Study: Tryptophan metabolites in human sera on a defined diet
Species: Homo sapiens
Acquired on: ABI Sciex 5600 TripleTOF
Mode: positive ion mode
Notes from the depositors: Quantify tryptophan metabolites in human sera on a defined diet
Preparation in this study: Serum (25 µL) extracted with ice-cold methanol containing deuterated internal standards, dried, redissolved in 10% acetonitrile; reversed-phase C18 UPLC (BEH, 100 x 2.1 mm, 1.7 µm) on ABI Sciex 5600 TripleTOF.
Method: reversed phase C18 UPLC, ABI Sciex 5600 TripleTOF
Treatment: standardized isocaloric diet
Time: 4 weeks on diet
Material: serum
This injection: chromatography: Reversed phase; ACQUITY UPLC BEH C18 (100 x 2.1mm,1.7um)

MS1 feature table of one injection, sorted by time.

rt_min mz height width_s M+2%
15.68 155.194 1.8e2 18 -
15.68 137.145 1.7e2 18 -
15.68 350.295 1.7e2 16 -
15.68 99.125 1.7e2 12 -
15.68 264.447 1.7e2 12 -
15.68 380.289 1.7e2 23 -
15.68 205.217 1.6e2 16 -
15.68 123.127 1.6e2 18 -
15.68 306.279 1.6e2 14 -
15.68 328.266 1.6e2 16 -
15.68 403.405 1.6e2 16 -
15.68 337.314 1.6e2 34 -
15.68 354.228 1.5e2 23 -
15.68 196.198 1.5e2 7 -
15.68 417.422 1.4e2 25 -
15.68 169.176 1.4e2 9 -
15.68 399.382 1.4e2 21 -
15.68 323.293 1.4e2 14 -
15.68 373.312 1.4e2 25 -
15.68 392.380 1.3e2 21 -
15.68 346.301 1.3e2 18 -
15.68 389.242 1.0e2 14 -
15.68 231.200 1.0e2 28 -
15.68 215.148 8.3e1 69 -
15.68 295.259 7.7e1 14 -
15.68 83.093 7.4e1 16 -
15.68 127.124 7.2e1 11 -
15.68 417.289 6.6e1 16 -
15.68 225.212 6.4e1 21 -
15.68 125.143 6.3e1 21 -
15.72 305.279 4.3e2 14 -
15.72 470.446 2.3e2 14 -
15.72 199.226 2.2e2 14 -
15.72 291.301 1.6e2 18 -
15.72 169.212 1.1e2 16 -
15.72 92.044 7.1e1 32 -
15.76 491.428 5.8e2 16 -
15.79 471.186 6.3e2 14 -
15.79 165.180 2.7e2 16 -
15.79 223.192 2.3e2 11 -
15.79 210.209 2.0e2 7 -
15.79 207.196 9.8e1 34 -
15.79 51.013 5.7e1 41 -
15.83 393.131 3.6e2 16 -
15.83 335.164 3.5e2 37 -
15.83 367.374 3.2e2 16 -
15.83 351.284 2.8e2 21 -
15.83 342.319 2.8e2 21 -
15.83 364.351 2.7e2 32 -
15.83 298.315 2.5e2 34 -
15.83 179.197 2.2e2 25 -
15.83 329.306 2.1e2 11 -
15.83 325.312 2.1e2 14 -
15.83 337.271 1.9e2 14 -
15.83 425.836 1.7e2 18 -
15.83 161.147 1.6e2 23 -
15.83 301.175 1.6e2 48 -
15.83 386.349 1.6e2 11 -
15.83 311.290 1.3e2 14 -
15.83 286.310 1.1e2 9 -
15.83 371.862 1.0e2 37 -
15.83 345.320 8.5e1 14 -
15.83 145.137 6.4e1 18 -
15.83 100.085 5.8e1 28 -
15.83 179.125 5.1e1 14 -
15.87 341.305 3.6e2 18 -
15.87 342.313 2.8e2 21 -
15.87 363.350 1.9e2 18 -
15.87 428.359 1.7e2 32 -
15.87 407.390 9.8e1 18 -
15.87 100.964 9.3e1 62 -
15.87 475.354 7.0e1 11 -
15.87 375.333 6.4e1 18 -
15.87 241.279 6.2e1 37 -
15.87 193.142 5.3e1 32 -
15.87 97.961 4.8e1 37 -
15.91 465.411 2.9e2 9 -
15.91 487.400 2.6e2 25 -
15.91 431.328 1.6e2 14 -
15.91 343.235 1.3e2 32 -
15.91 341.132 7.0e1 28 -
15.95 488.367 1.9e2 16 -
15.95 253.243 1.2e2 12 -
15.99 184.188 4.1e2 11 -
15.99 198.206 4.0e2 14 -
15.99 170.170 3.5e2 9 -
15.99 357.345 3.4e2 32 -
15.99 156.153 3.3e2 9 -
15.99 165.179 3.0e2 14 -
15.99 449.415 3.0e2 28 -
15.99 224.224 2.8e2 9 -
15.99 397.380 2.8e2 12 -
15.99 344.330 2.8e2 64 -
15.99 210.207 2.7e2 11 -
15.99 391.879 2.6e2 67 -
15.99 378.368 2.5e2 21 -
15.99 142.136 2.5e2 14 -
15.99 205.107 2.0e2 39 -
15.99 373.320 1.9e2 23 -
15.99 395.376 1.7e2 25 -
15.99 293.238 1.7e2 25 -
15.99 128.118 1.6e2 25 -
15.99 175.165 1.5e2 21 -
15.99 417.336 1.5e2 23 -
15.99 189.182 1.3e2 18 -
15.99 353.335 1.3e2 16 -
15.99 212.222 1.3e2 18 -
15.99 342.347 1.3e2 18 -
15.99 238.242 1.3e2 21 -
15.99 217.217 1.3e2 18 -
15.99 262.281 1.1e2 14 -
15.99 393.252 1.1e2 23 -
15.99 379.363 1.1e2 30 -
15.99 262.438 9.5e1 16 -
15.99 270.308 8.9e1 113 -
15.99 171.175 8.6e1 9 -
16.02 279.412 5.5e2 25 -
16.02 435.323 2.9e2 9 -
16.02 159.624 2.7e2 25 -
16.02 196.189 2.1e2 21 -
16.02 261.172 2.1e2 32 -
16.02 124.975 1.9e2 136 -
16.02 364.256 9.5e1 30 -
16.02 99.977 7.7e1 92 -
16.02 154.139 7.0e1 21 -
16.06 359.356 3.6e2 14 -
16.06 461.381 1.5e2 55 -
16.06 493.373 1.3e2 21 -
16.06 293.314 1.2e2 16 -
16.06 405.414 9.7e1 25 -
16.10 341.344 5.1e2 16 -
16.10 371.306 1.4e2 32 -
16.10 421.378 9.7e1 34 -
16.10 171.117 9.5e1 74 -
16.10 279.125 7.7e1 32 -
16.10 103.964 7.6e1 101 -
16.10 357.844 6.7e1 30 -
16.14 296.293 1.4e2 11 -
16.14 371.810 1.2e2 21 -
16.14 445.377 1.2e2 14 -
16.14 423.302 9.8e1 16 -
16.14 284.325 8.0e1 23 -
16.18 108.090 3.7e2 97 -
16.18 236.193 1.3e2 106 -
16.18 355.829 7.8e1 21 -
16.18 240.221 7.8e1 25 -
16.18 92.044 7.8e1 23 -
16.18 94.072 7.1e1 55 -
16.18 253.171 4.5e1 23 -
16.22 354.295 2.1e2 9 -
16.22 473.415 1.5e2 16 -
16.22 379.330 1.4e2 12 -
16.25 255.224 6.7e2 9 -
16.25 380.321 5.9e2 9 -
16.25 352.361 4.9e2 9 -
16.25 374.346 4.0e2 12 -
16.25 226.204 2.7e2 9 -
16.25 393.377 1.1e2 37 -
16.25 239.116 9.0e1 30 -
16.25 327.118 4.4e1 30 -
16.29 407.330 1.1e2 14 -
16.29 448.402 7.1e1 21 -
16.29 241.240 5.6e1 16 -
16.29 371.206 5.2e1 14 -
16.33 431.329 2.5e2 21 -
16.33 157.137 8.1e1 16 -
16.33 235.229 7.8e1 16 -
16.33 398.888 6.3e1 18 -
16.33 406.384 6.3e1 18 -
16.33 399.350 5.8e1 18 -
16.33 158.977 5.5e1 44 -
16.33 310.269 5.3e1 28 -
16.33 178.176 4.6e1 32 -
16.33 107.094 4.3e1 23 -
16.37 185.172 9.8e1 21 -
16.37 457.408 7.0e1 14 -
16.41 487.397 4.0e2 14 -
16.41 299.291 2.0e2 16 -
16.41 239.262 1.9e2 14 -
16.41 333.314 1.6e2 9 -
16.41 371.309 1.4e2 25 -
16.41 285.306 1.1e2 23 -
16.41 185.169 1.1e2 14 -
16.41 205.108 1.1e2 53 -
16.41 335.256 8.5e1 30 -
16.41 164.160 8.2e1 44 -
16.41 194.136 7.7e1 28 -
16.41 171.154 7.5e1 11 -
16.41 163.126 7.5e1 25 -
16.41 143.972 7.2e1 60 -
16.41 490.413 7.1e1 16 -
16.41 336.169 5.5e1 32 -
16.41 74.065 5.4e1 28 -
16.41 209.209 5.0e1 16 -
16.45 488.539 4.3e2 9 -
16.45 435.446 4.2e2 7 -
16.45 247.268 3.9e2 11 -
16.45 375.332 3.7e2 14 -
16.45 391.378 3.7e2 41 -
16.45 305.191 3.3e2 37 -
16.45 465.413 3.3e2 18 -
16.45 409.314 3.2e2 23 -
16.45 415.326 3.0e2 16 -
16.45 423.818 3.0e2 21 -
16.45 250.279 2.7e2 11 -
16.45 227.224 2.7e2 11 -
16.45 475.438 2.6e2 14 -
16.45 337.205 2.6e2 14 -
16.45 436.392 2.4e2 23 -
16.45 364.300 2.4e2 9 -
16.45 277.245 2.2e2 28 -
16.45 371.858 2.1e2 11 -
16.45 385.879 2.0e2 83 -
16.45 338.312 2.0e2 16 -
16.45 387.298 1.9e2 11 -
16.45 352.335 1.8e2 18 -
16.45 349.224 1.8e2 69 -
16.45 199.189 1.7e2 14 -
16.45 425.328 1.6e2 28 -
16.45 231.199 1.5e2 16 -
16.45 220.134 1.5e2 30 -
16.45 473.398 1.5e2 34 -
16.45 416.830 1.5e2 21 -
16.45 343.231 1.4e2 18 -
16.45 409.432 1.4e2 14 -
16.45 364.853 1.4e2 11 -
16.45 390.814 1.3e2 16 -
16.45 147.129 1.3e2 18 -
16.45 213.205 1.3e2 18 -
16.45 301.178 1.2e2 9 -
16.45 136.074 1.2e2 133 -
16.45 397.881 1.1e2 25 -
16.45 447.435 1.1e2 32 -
16.45 275.195 1.1e2 14 -
16.45 255.259 1.1e2 25 -
16.45 429.380 1.1e2 16 -
16.45 241.279 1.1e2 57 -
16.45 273.197 1.0e2 57 -
16.45 311.295 9.6e1 18 -
16.45 229.165 9.5e1 41 -
16.45 269.167 9.4e1 21 -
16.45 213.134 8.9e1 18 -
16.45 448.396 8.6e1 30 -
16.45 81.076 8.2e1 21 -
16.45 296.290 8.2e1 14 -
16.45 468.432 8.1e1 28 -
16.45 237.205 7.8e1 37 -
16.45 351.222 7.6e1 23 -
16.45 326.411 7.3e1 23 -
16.45 319.229 7.3e1 32 -
16.45 295.184 7.0e1 18 -
16.45 167.123 7.0e1 18 -
16.45 413.836 6.9e1 16 -
16.48 435.322 4.4e2 14 -
16.48 135.129 3.2e2 9 -
16.48 373.288 1.0e2 23 -
16.48 305.279 9.7e1 25 -
16.48 97.072 4.7e1 18 -
16.48 205.216 4.2e1 18 -
16.52 268.293 6.4e2 16 -
16.52 451.387 1.3e2 14 -
16.52 442.352 1.3e2 67 -
16.52 405.420 1.3e2 25 -
16.52 449.381 1.1e2 18 -
16.52 322.310 9.3e1 25 -
16.52 151.089 5.4e1 32 -
16.52 395.378 5.4e1 21 -
16.56 367.378 2.0e2 37 -
16.56 327.238 1.7e2 23 -
16.56 496.397 1.2e2 34 -
16.56 493.912 6.8e1 23 -
16.56 242.311 6.4e1 28 -
16.56 393.876 6.1e1 30 -
16.56 165.107 5.6e1 18 -
16.60 228.221 4.4e2 9 -
16.60 360.366 2.1e2 18 -
16.60 250.205 2.1e2 9 -
16.60 226.204 1.9e2 9 -
16.60 311.292 1.9e2 21 -
16.60 485.446 1.2e2 11 -
16.60 193.178 1.2e2 34 -
16.60 283.207 1.1e2 21 -
16.60 471.365 1.0e2 12 -
16.60 185.096 8.8e1 41 -
16.60 195.141 8.7e1 14 -
16.60 296.293 7.5e1 16 -
16.60 473.377 6.4e1 21 -
16.64 399.356 6.9e2 14 -
16.64 261.250 5.4e2 9 -
16.64 281.278 3.9e2 23 -
16.64 55.012 1.9e2 32 -
16.64 377.367 1.7e2 14 -
16.64 438.432 1.3e2 11 -
16.64 400.317 1.2e2 64 -
16.64 417.352 1.2e2 16 -
16.64 223.192 1.1e2 34 -
16.64 239.177 1.1e2 11 -
16.64 211.191 1.0e2 14 -
16.64 352.398 9.7e1 32 -
16.64 164.159 9.0e1 25 -
16.64 264.298 7.8e1 16 -
16.64 193.142 7.6e1 11 -
16.64 53.847 6.4e1 101 -
16.64 197.173 6.1e1 18 -
16.64 213.169 6.0e1 21 -
16.64 109.092 4.6e1 32 -
16.64 234.117 4.5e1 28 -
16.68 499.387 6.1e2 9 -
16.68 321.351 4.5e2 18 -
16.68 257.203 4.3e2 9 -
16.68 427.297 3.7e2 9 -
16.68 467.429 3.3e2 16 -
16.68 482.463 2.7e2 16 -
16.68 459.330 2.7e2 7 -
16.68 469.444 2.5e2 18 -
16.68 481.372 2.3e2 7 -
16.68 417.420 2.0e2 37 -
16.68 431.405 1.4e2 9 -
16.68 420.367 1.3e2 25 -
16.68 264.296 1.2e2 44 -
16.68 309.235 1.0e2 21 -
16.68 319.335 1.0e2 9 -
16.68 433.417 9.1e1 14 -
16.68 308.330 7.2e1 14 -
16.68 280.191 5.4e1 11 -
16.71 357.291 4.6e2 14 -
16.71 236.264 1.9e2 18 -
16.71 366.278 1.1e2 14 -
16.71 365.844 1.0e2 14 -
16.71 472.508 9.7e1 11 -
16.71 384.817 8.2e1 30 -
16.71 400.812 7.9e1 23 -
16.71 303.337 7.5e1 16 -
16.71 420.361 7.2e1 25 -
16.75 488.421 3.7e2 16 -
16.75 474.523 3.3e2 23 -
16.75 421.400 2.3e2 14 -
16.75 489.415 2.3e2 37 -
16.75 435.400 1.1e2 14 -
16.79 407.396 2.5e2 14 -
16.87 183.156 4.2e2 14 -
16.87 403.406 1.0e2 21 -
16.87 81.076 6.0e1 18 -
16.91 380.322 5.3e2 16 -
16.91 340.324 2.1e2 12 -
16.91 165.142 1.1e2 14 -
16.94 67.033 5.2e2 28 -
16.94 229.240 4.7e2 12 -
16.94 52.021 3.1e2 32 -
16.94 361.340 1.7e2 28 -
16.94 359.337 1.7e2 16 -
16.98 150.142 2.0e2 34 -
16.98 255.258 1.4e2 9 -
16.98 102.099 8.9e1 28 -
17.02 55.045 2.9e2 21 -
17.02 429.291 2.6e2 23 -
17.02 391.820 1.1e2 30 -
17.02 372.362 1.1e2 80 -
17.02 226.203 8.2e1 23 -
17.02 171.116 7.9e1 16 -
17.02 447.398 7.3e1 25 -
17.02 352.330 5.7e1 28 -
17.02 51.013 5.3e1 37 -
17.02 199.191 4.5e1 14 -
17.06 436.393 6.2e2 25 -
17.06 400.376 5.2e2 7 -
17.06 481.311 1.5e2 18 -
17.06 417.420 1.5e2 23 -
17.06 354.296 1.3e2 11 -
17.06 420.369 8.7e1 11 -
17.06 310.275 4.8e1 18 -
17.10 429.370 4.2e2 11 -
17.10 277.247 2.1e2 18 -
17.10 305.190 2.1e2 30 -
17.10 355.328 1.8e2 16 -
17.10 223.192 1.5e2 18 -
17.10 317.141 1.1e2 16 -
17.10 332.151 9.8e1 18 -
17.10 341.132 9.0e1 140 -
17.10 249.211 6.3e1 14 -
17.10 143.972 6.0e1 21 -
17.10 187.079 5.0e1 16 -
17.10 229.167 5.0e1 32 -
17.10 121.039 5.0e1 23 -
17.10 253.243 4.9e1 16 -
17.10 179.161 3.9e1 16 -
17.14 113.142 7.1e2 16 -
17.14 354.254 7.1e2 11 -
17.14 280.294 5.9e2 9 -
17.14 385.377 5.8e2 60 -
17.14 167.050 5.4e2 16 -
17.14 309.313 5.1e2 14 -
17.14 350.334 5.1e2 25 -
17.14 351.290 5.0e2 9 -
17.14 291.300 4.6e2 14 -
17.14 371.358 4.2e2 60 -
17.14 300.177 3.3e2 14 -
17.14 412.827 3.1e2 9 -
17.14 405.376 2.6e2 18 -
17.14 430.433 2.5e2 41 -
